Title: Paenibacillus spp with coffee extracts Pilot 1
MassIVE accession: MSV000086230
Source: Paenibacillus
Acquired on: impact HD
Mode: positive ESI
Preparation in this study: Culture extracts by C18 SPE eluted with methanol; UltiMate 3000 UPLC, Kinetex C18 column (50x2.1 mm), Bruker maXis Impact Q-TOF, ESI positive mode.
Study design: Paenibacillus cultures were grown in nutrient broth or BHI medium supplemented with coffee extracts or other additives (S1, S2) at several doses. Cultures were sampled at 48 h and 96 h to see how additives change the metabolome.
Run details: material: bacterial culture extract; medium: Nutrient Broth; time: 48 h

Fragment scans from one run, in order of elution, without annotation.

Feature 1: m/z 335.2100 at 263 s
• 70.032 | 339
• 84.050 | 301
• 110.044 | 879
• 120.055 | 245
• 129.077 | 265
• 147.089 | 137
• 176.124 | 203
• 190.139 | 113
• 274.960 | 111
• 335.209 | 1000

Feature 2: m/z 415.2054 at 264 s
• 91.024 | 56
• 107.057 | 119
• 117.043 | 21
• 119.059 | 1000
• 120.062 | 125
• 133.041 | 28
• 135.056 | 145

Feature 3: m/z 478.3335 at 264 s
• 96.015 | 199
• 110.043 | 218
• 119.059 | 544
• 120.058 | 116
• 126.030 | 378
• 129.075 | 118
• 135.056 | 143
• 144.042 | 1000
• 145.043 | 107
• 320.248 | 321

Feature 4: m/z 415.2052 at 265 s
• 91.024 | 59
• 107.057 | 122
• 117.043 | 23
• 119.059 | 1000
• 120.062 | 125
• 133.039 | 30
• 135.056 | 132

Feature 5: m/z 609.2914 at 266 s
• 107.057 | 40
• 119.059 | 585
• 120.062 | 73
• 129.029 | 49
• 135.056 | 257
• 136.058 | 34
• 138.042 | 70
• 195.069 | 1000
• 196.072 | 128
• 437.189 | 32

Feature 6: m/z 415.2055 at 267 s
• 91.024 | 63
• 107.058 | 114
• 117.043 | 31
• 119.059 | 1000
• 120.062 | 117
• 133.041 | 26
• 135.055 | 150

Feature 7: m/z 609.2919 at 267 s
• 107.058 | 37
• 119.059 | 617
• 120.062 | 61
• 135.056 | 258
• 136.057 | 32
• 138.043 | 51
• 195.069 | 1000
• 196.070 | 111
• 281.125 | 33
• 437.186 | 54

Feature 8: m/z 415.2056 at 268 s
• 91.023 | 54
• 103.026 | 24
• 107.058 | 100
• 110.043 | 37
• 119.059 | 1000
• 120.062 | 112
• 135.056 | 133
• 136.058 | 31
• 155.059 | 38
• 315.172 | 26

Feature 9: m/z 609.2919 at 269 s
• 119.059 | 516
• 129.076 | 99
• 135.055 | 266
• 136.050 | 65
• 138.042 | 75
• 195.069 | 1000
• 196.070 | 130
• 369.190 | 101
• 373.219 | 163
• 437.191 | 62

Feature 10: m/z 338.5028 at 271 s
• 70.031 | 283
• 84.049 | 271
• 110.043 | 1000
• 120.055 | 199
• 129.077 | 282
• 147.090 | 255
• 217.116 | 169
• 244.149 | 410
• 292.974 | 195
• 331.170 | 176

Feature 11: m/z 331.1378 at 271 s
• 113.001 | 135
• 114.010 | 186
• 127.019 | 188
• 128.027 | 142
• 130.041 | 152
• 144.057 | 1000
• 145.060 | 131
• 155.050 | 177
• 170.078 | 891
• 188.033 | 202

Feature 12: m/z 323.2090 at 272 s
• 84.049 | 109
• 110.044 | 238
• 120.054 | 76
• 167.040 | 344
• 185.051 | 1000
• 186.057 | 90
• 213.048 | 218
• 231.109 | 74
• 280.131 | 275
• 323.208 | 70
